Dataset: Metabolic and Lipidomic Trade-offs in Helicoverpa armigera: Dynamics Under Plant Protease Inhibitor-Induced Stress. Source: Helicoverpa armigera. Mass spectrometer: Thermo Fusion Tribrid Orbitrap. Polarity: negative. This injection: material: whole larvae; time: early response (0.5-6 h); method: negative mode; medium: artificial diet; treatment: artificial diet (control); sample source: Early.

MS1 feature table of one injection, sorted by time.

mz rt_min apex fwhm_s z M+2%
804.6483 11.86 1.7e4 11 - -
605.5162 11.86 1.6e4 14 - -
201.1469 11.86 1.4e4 14 - -
676.5152 11.86 1.2e4 14 - -
592.5316 11.86 1.2e4 11 - -
586.4982 11.86 1.1e4 16 - -
980.5626 11.86 9.8e3 11 - -
797.8420 11.86 8.7e3 11 - -
884.6058 11.86 8.5e3 23 - -
824.5455 11.89 3.8e4 20 1 -
670.5642 11.89 3.1e4 14 1 -
754.5679 11.92 6.2e4 7 - -
828.6284 11.92 5.0e4 18 - -
860.6484 11.92 1.4e4 14 - -
562.5212 11.92 1.3e4 12 - -
204.3589 11.92 9.1e3 14 - -
828.6193 11.95 5.3e4 12 1 -
726.5025 11.95 3.6e4 12 - -
207.6511 11.95 2.0e4 29 - -
1160.7242 11.95 1.8e4 23 - -
261.1345 11.95 1.2e4 32 - -
862.5184 11.98 7.6e4 35 1 -
702.5456 11.98 6.1e4 18 1 -
301.1662 11.98 3.8e4 14 - -
200.5990 11.98 1.2e4 14 - -
840.6088 11.98 9.4e3 18 - -
837.7530 11.98 9.2e3 21 - -
776.5582 12.01 5.1e4 24 1 -
773.4195 12.01 4.0e4 17 - -
207.6482 12.01 3.7e4 28 - -
727.4118 12.01 3.4e4 14 1 34
207.8979 12.01 2.0e4 22 - -
830.5366 12.04 4.8e4 17 1 -
718.5416 12.04 2.6e4 13 1 -
830.5256 12.04 2.5e4 24 - -
207.7744 12.04 1.5e4 17 - -
637.5061 12.06 2.3e4 13 - -
914.5546 12.06 2.2e4 24 - -
607.4960 12.06 1.7e4 17 - -
561.4895 12.09 6.0e4 20 1 -
663.5216 12.09 5.5e4 13 1 -
467.4109 12.09 4.6e4 17 - -
606.5483 12.09 3.4e4 17 - -
582.5476 12.09 2.4e4 12 - -
535.4744 12.09 2.1e4 17 - -
696.5403 12.09 1.9e4 13 - -
703.5789 12.09 1.3e4 13 - -
898.5285 12.09 1.1e4 13 - -
799.5594 12.09 1.0e4 13 - -
800.6276 12.15 6.2e4 19 1 -
924.5959 12.15 5.3e4 38 - -
814.5492 12.15 4.4e4 19 1 -
714.5463 12.15 2.9e4 17 - -
684.5793 12.15 2.4e4 20 1 -
778.5758 12.15 2.2e4 13 - -
672.5804 12.15 1.7e4 17 - -
847.5820 12.17 3.2e4 31 1 -
619.5280 12.17 1.6e4 13 - -
880.5303 12.20 6.7e4 20 1 14
807.6248 12.20 6.3e4 13 1 -
678.5299 12.20 5.8e4 17 - -
888.5531 12.20 5.1e4 29 1 -
610.5140 12.20 4.8e4 17 1 -
720.5414 12.20 3.8e4 20 1 -
610.5201 12.20 3.6e4 13 - -
564.5366 12.20 3.5e4 13 - -
610.5729 12.20 3.3e4 13 - -
642.5242 12.20 3.2e4 19 1 29
858.7206 12.20 2.2e4 21 - -
783.5641 12.20 2.1e4 17 1 -
630.5241 12.20 1.8e4 19 1 -
708.5427 12.20 1.6e4 13 - -
610.5057 12.20 1.6e4 13 - -
802.5174 12.20 1.6e4 26 1 -
618.5238 12.20 1.5e4 22 - -
635.5629 12.20 8.5e3 26 - -
820.5480 12.23 6.0e4 17 1 -
974.7385 12.23 2.7e4 10 - -
808.5474 12.26 5.4e4 15 1 -
1188.7523 12.26 5.1e4 46 - -
627.5312 12.26 4.5e4 19 1 -
792.5758 12.26 3.7e4 17 1 -
906.5459 12.26 3.5e4 17 1 -
805.6062 12.26 3.3e4 14 - -
846.6041 12.26 2.4e4 13 - -
1161.7352 12.26 2.3e4 42 1 -
948.5148 12.26 2.2e4 42 1 -
822.6329 12.26 2.1e4 14 - -
716.5608 12.26 1.5e4 16 - -
704.5495 12.26 1.4e4 24 - -
695.4933 12.26 1.4e4 14 - -
692.4496 12.26 1.3e4 11 - -
946.5027 12.26 9.3e3 24 - -
915.5648 12.26 9.1e3 24 - -
840.5632 12.29 2.1e4 17 - -
910.6238 12.29 1.7e4 15 - -
745.5832 12.29 1.4e4 15 - -
293.2122 12.32 3.6e4 44 1 -
1102.5414 12.32 3.4e4 28 - -
956.5398 12.32 2.6e4 24 1 -
802.6408 12.32 2.1e4 15 - -
809.5943 12.32 1.8e4 16 - -
882.6231 12.32 1.8e4 21 1 -
930.5059 12.32 1.8e4 24 - -
1170.5282 12.32 1.5e4 25 1 -
876.5339 12.32 1.4e4 11 - -
1024.5277 12.32 1.4e4 28 1 -
974.5333 12.32 1.2e4 14 - -
969.5773 12.32 1.1e4 31 - -
964.5514 12.32 1.1e4 27 - -
942.5580 12.32 1.0e4 18 - -
810.5632 12.35 3.7e4 16 1 -
602.5293 12.38 8.3e4 12 1 27
688.5651 12.38 4.4e4 14 - -
717.5940 12.38 2.9e4 12 1 -
954.5668 12.38 2.6e4 18 1 -
979.5593 12.38 2.4e4 24 1 -
686.5948 12.38 2.4e4 14 - -
894.5473 12.38 2.3e4 23 1 -
680.5452 12.38 2.1e4 20 - -
1008.5386 12.38 1.9e4 34 1 -
767.5848 12.38 1.9e4 21 - -
826.6430 12.38 1.7e4 14 - -
737.5931 12.38 1.6e4 14 - -
710.5555 12.38 1.5e4 11 - -
993.5779 12.38 1.5e4 21 - -
690.5627 12.38 1.3e4 11 - -
967.5981 12.38 1.1e4 20 - -
678.5681 12.38 1.1e4 14 - -
1047.5476 12.38 1.0e4 12 - -
1034.5540 12.41 7.8e4 33 1 -
722.5560 12.41 5.8e4 14 1 -
1000.7375 12.41 5.1e4 14 1 -
899.6098 12.41 4.7e4 16 1 -
614.5283 12.41 4.7e4 16 - -
608.5628 12.41 4.5e4 14 - -
925.5945 12.41 3.7e4 38 1 -
955.5982 12.41 3.3e4 20 1 -
734.5556 12.41 3.2e4 12 1 -
832.6497 12.41 2.8e4 12 - -
1000.5089 12.41 2.1e4 14 - -
779.5836 12.41 2.0e4 29 - -
1103.5449 12.41 1.9e4 21 - -
632.5395 12.41 1.8e4 12 - -
633.5444 12.41 1.4e4 11 - -
1023.5857 12.41 1.4e4 14 - -
658.5354 12.41 1.1e4 7 - -
285.2073 12.41 9.5e3 24 - -
844.6517 12.44 7.9e4 14 1 -
932.5224 12.44 4.4e4 12 1 -
937.5879 12.44 3.9e4 21 1 -
888.6782 12.44 3.1e4 14 1 -
696.5787 12.44 1.3e4 23 - -
692.5452 12.44 1.1e4 11 - -
312.9728 12.44 8.8e3 23 - -
763.6092 12.47 3.7e4 12 1 -
656.5397 12.47 3.7e4 14 - -
784.5862 12.47 3.3e4 20 - -
804.6204 12.47 2.0e4 18 - -
620.5620 12.47 1.8e4 12 - -
741.5895 12.47 1.4e4 12 - -
912.6385 12.47 1.2e4 9 - -
809.6150 12.47 1.1e4 11 - -
859.5724 12.47 9.8e3 11 - -
395.3892 12.50 2.8e4 11 - -
639.5205 12.50 2.7e4 11 - -
626.5283 12.50 2.3e4 14 - -
934.5367 12.50 2.0e4 16 - -
835.6293 12.50 1.6e4 7 - -
616.5253 12.50 1.5e4 12 - -
629.4918 12.50 1.4e4 9 - -
992.5832 12.50 1.2e4 42 - -
564.5083 12.50 1.1e4 11 - -
840.6101 12.50 1.0e4 38 - -
655.5079 12.53 2.4e4 9 - -
1016.4998 12.53 1.3e4 28 1 -
912.5956 12.55 5.6e4 21 1 17
1026.5247 12.55 5.4e4 14 1 -
665.5365 12.55 3.9e4 11 - -
467.4467 12.55 3.7e4 9 1 -
866.5504 12.55 3.3e4 18 1 -
1005.5748 12.55 1.6e4 30 - -
1162.5009 12.55 1.5e4 12 1 -
785.5904 12.55 1.4e4 16 - -
882.5847 12.55 1.4e4 16 - -
1163.7470 12.55 1.2e4 20 - -
609.5109 12.55 1.1e4 11 - -
957.6134 12.55 9.0e3 14 - -
889.6269 12.58 3.5e4 18 1 -
1094.5122 12.58 2.5e4 12 1 -
563.5046 12.58 2.4e4 16 - -
980.5840 12.58 1.9e4 16 1 -
975.7509 12.58 1.5e4 20 - -
814.5305 12.58 1.4e4 11 - -
884.5347 12.58 1.1e4 16 - -
700.6107 12.61 8.7e4 16 1 -
893.5697 12.61 7.9e4 25 - -
840.5733 12.61 6.7e4 14 1 14
724.5717 12.61 4.9e4 14 1 13
702.5813 12.61 3.9e4 13 1 21
610.5773 12.61 2.1e4 16 1 -
828.6574 12.61 1.9e4 16 1 -
616.5444 12.61 1.8e4 11 - -
815.5538 12.61 1.6e4 23 1 -
684.6061 12.61 1.2e4 9 - -
670.5552 12.64 6.9e4 14 1 32
846.6665 12.64 4.4e4 14 1 -
634.5778 12.64 2.9e4 13 - -
827.5892 12.64 1.4e4 18 - -
977.7660 12.64 1.2e4 7 - -
748.5717 12.67 4.9e4 16 - -
908.5621 12.67 2.0e4 13 1 -
622.5777 12.67 1.7e4 13 - -
883.5411 12.67 9.5e3 18 - -
650.5732 12.70 8.1e4 14 1 -
1002.7534 12.70 7.1e4 14 1 27
976.7364 12.70 6.5e4 16 1 -
960.5527 12.70 5.9e4 34 1 -
780.5925 12.70 5.0e4 14 1 -
658.5552 12.70 4.8e4 14 1 28
814.5503 12.70 3.3e4 22 - -
1028.5399 12.70 3.2e4 39 1 -
736.5716 12.70 2.6e4 13 1 -
1189.7634 12.70 2.4e4 43 1 -
592.5669 12.70 1.1e4 11 - -
956.7273 12.70 8.8e3 29 - -
901.6257 12.73 5.0e4 20 1 -
832.5610 12.73 3.6e4 16 1 -
832.5707 12.73 3.0e4 11 - -
706.5611 12.73 3.0e4 16 1 -
832.5479 12.73 1.7e4 13 - -
971.5904 12.73 1.5e4 25 - -
451.4522 12.73 1.3e4 9 - -
1027.5442 12.73 1.2e4 40 - -
969.6141 12.73 1.2e4 25 1 -
1010.5533 12.73 1.2e4 14 1 -
1070.7407 12.73 1.1e4 16 - -
208.1513 12.73 1.1e4 18 - -
934.5770 12.73 1.1e4 13 - -
984.5554 12.73 9.7e3 11 - -
886.7510 12.73 9.6e3 14 - -
495.4420 12.73 9.2e3 7 - -
874.5794 12.76 6.8e4 22 1 18
744.5918 12.76 4.0e4 13 1 -
942.5663 12.76 2.8e4 20 1 -
1097.5304 12.76 1.5e4 38 - -
1007.7318 12.76 8.6e3 13 - -
710.5952 12.76 8.6e3 16 - -
822.5801 12.79 8.7e4 16 1 -
527.4471 12.79 7.2e4 13 1 -
768.5917 12.79 6.3e4 14 1 -
913.6261 12.79 5.8e4 20 1 -
890.5673 12.79 5.4e4 16 1 -
958.5541 12.79 3.0e4 23 1 -
884.6008 12.79 3.0e4 22 - -
866.5892 12.79 3.0e4 14 1 -
981.6136 12.79 2.6e4 18 1 -
916.5676 12.79 1.2e4 13 - -
832.6679 12.79 1.0e4 14 - -
737.5943 12.79 1.0e4 11 - -
1049.6013 12.79 9.4e3 16 - -
1104.5568 12.82 7.4e4 25 1 21
1026.5416 12.82 2.0e4 23 - -
1094.5294 12.82 1.6e4 34 1 -
952.5862 12.82 1.4e4 20 - -
795.5968 12.82 1.3e4 18 - -
1007.5905 12.85 5.5e4 25 1 -
793.6001 12.85 4.9e4 20 - -
1172.5440 12.85 3.0e4 40 1 25
929.5748 12.85 1.9e4 23 - -
883.6158 12.85 1.4e4 20 - -
706.5993 12.85 1.3e4 9 - -
1162.5164 12.85 1.3e4 31 - -
997.5619 12.85 1.2e4 23 - -
815.6287 12.88 8.1e4 20 1 -
714.6263 12.88 7.8e4 13 1 13
794.6148 12.88 7.1e4 11 1 15
630.5601 12.88 6.2e4 14 1 29
694.5994 12.88 4.5e4 13 1 -
680.6189 12.88 4.1e4 14 1 -
770.6077 12.88 3.8e4 14 - -
660.5708 12.88 3.6e4 13 1 25
861.5871 12.88 3.0e4 22 1 31
1075.5776 12.88 2.7e4 25 1 -
824.6166 12.88 2.6e4 13 - -
708.5765 12.88 2.4e4 13 1 -
786.6020 12.88 1.7e4 13 - -
1143.5649 12.88 1.7e4 32 1 -
836.5777 12.88 1.2e4 16 - -
950.5252 12.88 1.0e4 31 - -
743.6051 12.91 3.3e4 25 1 -
738.5859 12.91 2.0e4 11 1 -
636.5933 12.91 2.0e4 11 - -
917.5858 12.91 1.3e4 36 - -
1065.5493 12.91 1.1e4 14 - -
952.6265 12.94 2.3e4 22 - -
642.5595 12.94 2.0e4 18 1 -
1096.5271 12.94 1.9e4 45 - -
631.5075 12.94 9.7e3 7 - -
952.7367 12.97 2.4e4 16 1 -
724.6102 12.97 2.2e4 29 1 -
641.5362 12.97 1.9e4 11 - -
1164.5147 12.97 1.2e4 45 1 -
1053.5593 12.97 1.2e4 23 1 -
930.5787 12.97 9.5e3 20 - -
994.5974 13.00 8.0e4 23 1 20
835.6540 13.00 5.9e4 18 1 17
931.7242 13.00 3.4e4 16 1 -
848.5949 13.00 3.0e4 23 1 -
1046.7400 13.00 1.3e4 11 1 -
655.5628 13.00 9.6e3 16 - -
1098.5418 13.00 8.6e3 13 - -
826.5935 13.03 7.2e4 14 1 -
850.5934 13.03 4.7e4 16 1 -
1130.5719 13.03 3.3e4 23 - -
894.5811 13.03 3.2e4 14 1 -
949.7278 13.03 2.7e4 36 - -
918.5812 13.03 2.2e4 18 1 -
962.5666 13.03 1.7e4 14 1 -
916.5824 13.03 1.7e4 22 - -
1052.5548 13.03 9.8e3 32 - -
1004.7680 13.06 6.2e4 14 1 -
928.6167 13.06 3.6e4 22 1 -
755.6598 13.06 2.8e4 14 1 -
984.5702 13.06 1.6e4 22 1 92
903.6416 13.06 1.6e4 14 - -
1030.5541 13.06 1.2e4 14 - -
1198.5596 13.06 1.1e4 22 1 -
296.2308 13.06 1.0e4 121 - -
1010.6091 13.06 1.0e4 7 - -
1072.7548 13.06 9.4e3 11 - -
311.1861 13.06 8.7e3 95 - -
708.6145 13.09 5.2e4 16 1 -
1062.5849 13.09 5.0e4 23 1 25
941.6153 13.09 3.2e4 31 1 -
868.6048 13.09 1.6e4 13 - -
947.7148 13.09 1.3e4 73 1 -
674.5857 13.12 8.8e4 14 1 34
696.6149 13.12 8.0e4 27 1 -
800.6174 13.12 7.0e4 13 - -
873.6274 13.12 6.0e4 34 1 12
718.6118 13.12 3.7e4 13 1 33
752.6015 13.12 3.2e4 13 1 -
644.5752 13.12 2.7e4 16 1 -
701.6046 13.12 2.6e4 20 - -
1051.6159 13.12 1.7e4 14 1 -
1131.5749 13.12 1.7e4 22 - -
1077.5893 13.12 1.0e4 23 - -
921.6955 13.12 9.8e3 18 - -
678.6042 13.12 9.5e3 7 - -
837.6250 13.12 9.2e3 13 - -
915.6414 13.15 6.6e4 18 1 -
784.6231 13.15 4.5e4 13 1 -
698.6311 13.15 3.2e4 24 1 -
983.6285 13.15 3.2e4 18 1 -
730.6121 13.15 3.1e4 11 1 33
686.5858 13.15 1.6e4 15 1 -
1009.6025 13.15 1.5e4 31 - -
808.6268 13.15 1.3e4 7 - -
698.5850 13.15 1.1e4 11 - -
852.6076 13.15 9.7e3 13 - -
656.5741 13.18 5.7e4 13 1 26
780.5801 13.18 1.9e4 11 - -
796.6281 13.18 1.3e4 18 - -
1119.6036 13.18 1.1e4 16 - -
734.5916 13.18 9.8e3 7 - -
820.6069 13.21 1.9e4 27 1 -
826.6326 13.24 8.1e4 13 1 15
914.6091 13.24 2.8e4 22 1 -
953.6182 13.24 1.8e4 20 1 -
954.7523 13.24 1.8e4 13 - -
894.6196 13.24 1.8e4 13 1 -
909.7396 13.24 1.3e4 9 1 -
859.6518 13.24 1.2e4 15 - -
1050.5834 13.24 1.0e4 15 - -
768.6718 13.27 2.9e4 13 - -
765.6245 13.27 2.5e4 11 1 -
950.7307 13.27 2.4e4 33 1 -
982.5958 13.27 1.5e4 18 1 -
883.6666 13.27 1.2e4 13 - -
926.7315 13.27 1.0e4 20 - -
980.7676 13.31 4.3e4 15 1 18
700.6010 13.31 3.1e4 22 - -
923.7111 13.31 2.1e4 18 1 -
329.2332 13.31 9.7e3 157 - -
712.6467 13.34 6.2e4 16 1 -
742.6570 13.34 4.4e4 11 1 -
658.5908 13.34 4.3e4 13 1 25
738.6615 13.34 3.5e4 13 1 -
744.6275 13.34 2.0e4 16 1 -
702.6176 13.34 1.2e4 20 - -
732.6275 13.34 1.1e4 11 - -
527.3374 13.34 9.7e3 30 - -
754.6561 13.37 5.9e4 11 1 -
680.6194 13.37 5.7e4 11 1 -
897.6306 13.37 4.3e4 20 1 -
1006.7835 13.37 2.4e4 15 1 -
965.6182 13.37 1.8e4 18 1 -
1033.6050 13.37 1.2e4 16 - -
268.9827 13.37 1.2e4 111 - -
